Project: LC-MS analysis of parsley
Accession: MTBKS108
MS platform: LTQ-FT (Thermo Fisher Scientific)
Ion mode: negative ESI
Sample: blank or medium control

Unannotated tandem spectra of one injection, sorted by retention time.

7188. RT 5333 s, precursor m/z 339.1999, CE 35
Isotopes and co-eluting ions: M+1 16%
#Product m/z	relative abundance
182.997	1.00
183.992	0.14
197.097	0.06
198.068	0.08
212.177	0.04
225.238	0.05
239.110	0.05
255.196	0.04
271.256	0.05
276.265	0.05
277.150	0.06
283.251	0.05
295.289	0.28
311.156	0.04
319.178	0.04
321.328	0.70
323.337	0.17
324.279	0.04

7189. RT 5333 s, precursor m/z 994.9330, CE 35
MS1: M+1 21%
#Product m/z	relative abundance
417.129	0.07
782.570	0.08
851.011	0.17
897.273	0.07
900.852	0.14
927.489	0.29
931.100	1.00
937.021	0.14
950.805	0.15
973.067	0.05
975.056	0.20
990.194	0.10

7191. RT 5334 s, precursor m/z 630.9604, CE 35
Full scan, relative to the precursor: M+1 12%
#Product m/z	relative abundance
269.050	0.19
281.116	0.81
331.070	1.00
353.051	0.26
369.029	0.37
381.058	0.80
430.810	0.74
433.760	0.21
546.964	0.29
564.943	0.24
579.211	0.31
585.486	0.42
586.761	0.25
587.635	0.29
594.227	0.18
612.398	0.55
613.259	0.43
625.232	0.20

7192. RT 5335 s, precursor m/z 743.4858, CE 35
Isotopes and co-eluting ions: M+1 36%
#Product m/z	relative abundance
256.249	0.04
277.196	0.05
279.288	0.06
392.160	0.05
414.252	0.03
415.227	0.04
507.313	0.15
508.291	0.40
509.401	0.31
681.053	1.00
725.012	0.08
725.879	0.03
727.649	0.04

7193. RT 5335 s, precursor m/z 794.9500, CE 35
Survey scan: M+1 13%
#Product m/z	relative abundance
538.511	0.04
731.021	1.00
748.510	0.19
750.799	0.05

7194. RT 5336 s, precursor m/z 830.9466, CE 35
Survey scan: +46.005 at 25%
#Product m/z	relative abundance
240.882	0.12
277.336	0.26
297.210	0.18
331.201	0.23
355.043	0.12
381.970	0.14
460.395	0.11
553.299	0.68
575.547	0.21
580.751	0.25
645.122	0.13
681.265	0.11
755.119	0.17
770.679	1.00
784.572	0.31
787.670	0.14
811.000	0.26
812.927	0.15

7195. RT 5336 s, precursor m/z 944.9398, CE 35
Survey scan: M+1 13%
#Product m/z	relative abundance
880.894	1.00
900.988	0.07
925.013	0.14

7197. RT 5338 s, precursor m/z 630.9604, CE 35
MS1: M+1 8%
#Product m/z	relative abundance
281.078	1.00
324.724	0.28
331.130	0.40
369.184	0.17
376.739	0.23
381.029	0.56
431.308	0.23
481.078	0.29
484.360	0.12
559.412	0.12
563.223	0.21
571.579	0.15
584.334	0.25
586.196	0.11
597.866	0.11
603.127	0.36
612.460	0.78
613.249	0.18

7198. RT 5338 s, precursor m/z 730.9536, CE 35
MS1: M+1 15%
#Product m/z	relative abundance
282.003	0.29
293.032	0.38
381.071	1.00
405.249	0.20
419.136	0.24
517.223	0.37
531.089	0.59
540.377	0.20
643.569	0.17
670.210	0.27
684.421	0.49
685.475	0.35
689.971	0.19
694.392	0.23
700.669	0.19
711.166	0.54
712.957	0.50
714.479	0.41

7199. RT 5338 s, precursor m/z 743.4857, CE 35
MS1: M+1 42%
#Product m/z	relative abundance
279.224	0.16
280.209	0.04
507.300	0.21
508.348	0.44
509.378	0.36
513.484	0.03
587.195	0.04
647.647	0.05
680.982	1.00
705.155	0.04
709.006	0.04
727.235	0.05
728.584	0.03
737.195	0.03

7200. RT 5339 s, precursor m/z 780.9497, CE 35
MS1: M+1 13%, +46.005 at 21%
#Product m/z	relative abundance
326.070	0.15
381.061	0.26
453.460	0.14
461.256	0.11
480.931	0.14
525.274	0.19
532.128	0.41
562.490	0.17
581.303	0.25
637.031	0.12
685.258	0.11
695.251	0.08
720.574	0.09
734.588	0.18
761.115	0.10
762.813	1.00
763.777	0.10
764.788	0.11

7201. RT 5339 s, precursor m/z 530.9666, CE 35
#Product m/z	relative abundance
219.117	0.22
271.333	0.22
281.017	0.70
299.862	0.21
331.195	0.34
381.150	0.43
434.962	0.25
452.264	0.22
471.258	1.00
473.398	0.26
486.270	0.36
487.376	0.59
494.498	0.35
495.165	0.21
499.501	0.24
511.222	0.70
512.140	0.38
513.549	0.70

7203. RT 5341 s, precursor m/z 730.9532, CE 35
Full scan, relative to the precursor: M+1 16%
#Product m/z	relative abundance
229.197	0.13
279.300	0.16
281.056	0.40
311.363	0.12
314.153	0.12
319.131	0.15
331.071	0.14
333.295	0.12
381.030	0.37
419.003	0.14
478.132	0.14
481.116	0.12
603.736	0.16
609.424	0.16
640.591	0.12
709.142	0.18
712.545	1.00
713.496	0.24

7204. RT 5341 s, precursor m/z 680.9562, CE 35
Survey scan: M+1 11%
#Product m/z	relative abundance
277.273	0.36
278.202	0.45
281.058	0.35
331.160	0.46
381.177	0.42
431.040	0.51
479.155	0.24
577.084	0.29
590.998	0.23
593.492	0.26
609.195	0.29
618.702	0.31
621.588	0.33
634.429	1.00
659.054	0.30
660.993	0.63
662.578	0.50
663.651	0.85

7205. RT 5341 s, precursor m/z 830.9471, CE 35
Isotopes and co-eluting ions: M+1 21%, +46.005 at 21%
#Product m/z	relative abundance
240.991	0.42
277.233	0.33
369.266	0.47
391.291	0.30
409.307	0.23
553.257	0.27
571.403	1.00
577.104	0.35
606.967	0.23
767.402	0.66
768.184	0.25
770.405	0.34
783.968	0.28
784.711	0.42
794.595	0.45
803.560	0.24
810.989	0.32
812.820	0.92

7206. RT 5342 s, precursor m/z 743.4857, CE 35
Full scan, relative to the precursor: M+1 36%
#Product m/z	relative abundance
255.248	0.03
256.199	0.03
279.274	0.09
280.247	0.05
414.365	0.04
507.446	0.19
508.397	0.39
509.482	0.26
671.496	0.04
677.111	0.05
681.044	1.00
715.161	0.03
725.074	0.06

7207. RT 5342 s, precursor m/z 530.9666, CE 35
#Product m/z	relative abundance
169.112	0.31
219.136	0.34
280.997	0.77
319.273	0.23
331.021	0.83
457.049	0.20
469.347	0.23
470.467	0.38
471.435	0.32
485.458	0.25
486.550	0.31
487.185	0.55
495.433	0.30
500.964	0.19
511.207	0.34
512.318	1.00
513.384	0.63
527.849	0.30

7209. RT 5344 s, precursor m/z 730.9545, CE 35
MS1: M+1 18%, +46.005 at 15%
#Product m/z	relative abundance
280.935	0.20
381.231	0.13
419.096	0.14
430.971	0.15
453.219	0.20
531.048	0.53
581.068	0.38
634.031	0.13
656.523	0.15
658.491	0.15
666.487	0.22
668.863	0.26
684.565	1.00
687.226	0.16
694.294	0.41
704.483	0.18
711.137	0.39
712.812	0.40

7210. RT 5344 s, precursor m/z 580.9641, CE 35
#Product m/z	relative abundance
281.049	0.72
311.286	0.24
331.097	0.77
381.066	0.61
489.707	0.24
494.257	0.24
506.572	0.24
513.194	0.27
518.178	0.25
519.400	0.49
534.282	0.75
535.328	0.50
536.270	0.42
537.385	0.76
544.120	0.46
545.509	0.26
562.425	0.51
563.363	1.00

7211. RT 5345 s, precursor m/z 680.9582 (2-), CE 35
#Product m/z	relative abundance
319.042	0.27
331.104	0.32
345.474	0.23
423.297	0.30
533.538	0.23
569.404	0.21
595.372	0.37
597.434	0.22
615.157	0.25
620.454	0.24
621.590	0.41
635.085	0.72
637.024	0.23
641.897	0.22
645.017	0.25
661.088	0.39
662.535	1.00
663.422	0.31

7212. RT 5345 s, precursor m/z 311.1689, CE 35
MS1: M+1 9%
#Product m/z	relative abundance
169.926	0.05
182.971	1.00
184.005	0.65
197.007	0.04
197.854	0.03
211.241	0.04
225.990	0.04
238.985	0.04
249.253	0.26
265.219	0.10
267.273	0.32
275.071	0.04
281.109	0.05
291.215	0.07
293.274	0.80

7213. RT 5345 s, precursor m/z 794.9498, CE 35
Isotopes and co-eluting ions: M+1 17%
#Product m/z	relative abundance
537.557	0.05
731.010	1.00
748.445	0.45
775.047	0.04

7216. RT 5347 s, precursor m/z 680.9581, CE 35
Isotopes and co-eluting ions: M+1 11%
#Product m/z	relative abundance
249.258	0.43
255.264	0.36
269.090	0.34
330.905	0.30
430.992	0.34
446.199	0.39
507.901	0.44
532.069	0.38
577.082	0.31
591.431	0.60
606.351	0.69
608.078	0.35
612.210	0.34
620.840	0.36
634.542	0.64
635.251	0.47
636.315	0.63
663.137	1.00

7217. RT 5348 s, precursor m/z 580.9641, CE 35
#Product m/z	relative abundance
280.956	0.58
319.056	0.30
330.962	0.24
381.114	0.28
425.358	0.33
430.869	0.44
439.035	0.35
492.969	0.18
518.250	0.24
521.327	0.23
527.606	0.29
534.237	0.19
536.448	1.00
539.580	0.23
561.011	0.23
562.376	0.48
563.121	0.34
563.845	0.46

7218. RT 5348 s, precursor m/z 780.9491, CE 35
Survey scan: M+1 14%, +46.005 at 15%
#Product m/z	relative abundance
331.220	0.14
508.654	0.15
517.388	0.18
520.107	0.13
524.288	0.20
566.416	0.18
642.779	0.13
678.046	0.17
712.053	0.43
712.867	0.28
716.935	0.22
723.150	0.16
734.439	0.30
737.401	0.28
742.978	0.16
744.815	0.26
762.552	1.00
763.615	0.17

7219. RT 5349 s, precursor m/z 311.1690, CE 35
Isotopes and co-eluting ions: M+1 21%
#Product m/z	relative abundance
169.985	0.05
182.934	1.00
184.061	0.62
198.075	0.04
226.278	0.04
241.137	0.07
243.134	0.08
249.204	0.30
251.250	0.08
253.239	0.04
267.190	0.47
269.173	0.04
281.268	0.05
283.172	0.06
290.985	0.14
293.227	0.92
295.090	0.10

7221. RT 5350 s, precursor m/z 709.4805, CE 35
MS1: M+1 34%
#Product m/z	relative abundance
279.260	1.00
280.334	0.24
429.325	0.03
447.270	0.17
448.356	0.05

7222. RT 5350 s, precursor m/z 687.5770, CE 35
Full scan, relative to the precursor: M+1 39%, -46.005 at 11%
#Product m/z	relative abundance
213.098	0.03
367.132	0.06
425.469	0.05
439.350	0.04
640.791	0.22
641.701	1.00
643.153	0.11
659.087	0.04
667.061	0.05
669.121	0.18
669.780	0.03

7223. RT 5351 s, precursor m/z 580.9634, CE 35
#Product m/z	relative abundance
169.017	0.17
281.105	0.46
330.969	1.00
381.022	0.68
448.082	0.17
465.523	0.37
484.442	0.17
518.151	0.40
521.540	0.41
522.610	0.19
535.486	0.33
536.465	0.36
537.389	0.19
539.227	0.36
544.764	0.19
560.187	0.21
562.475	0.45
563.513	0.83

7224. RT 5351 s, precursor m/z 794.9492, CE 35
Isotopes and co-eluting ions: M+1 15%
#Product m/z	relative abundance
464.240	0.05
680.852	0.03
727.999	0.03
731.002	1.00
748.456	0.97
775.122	0.08
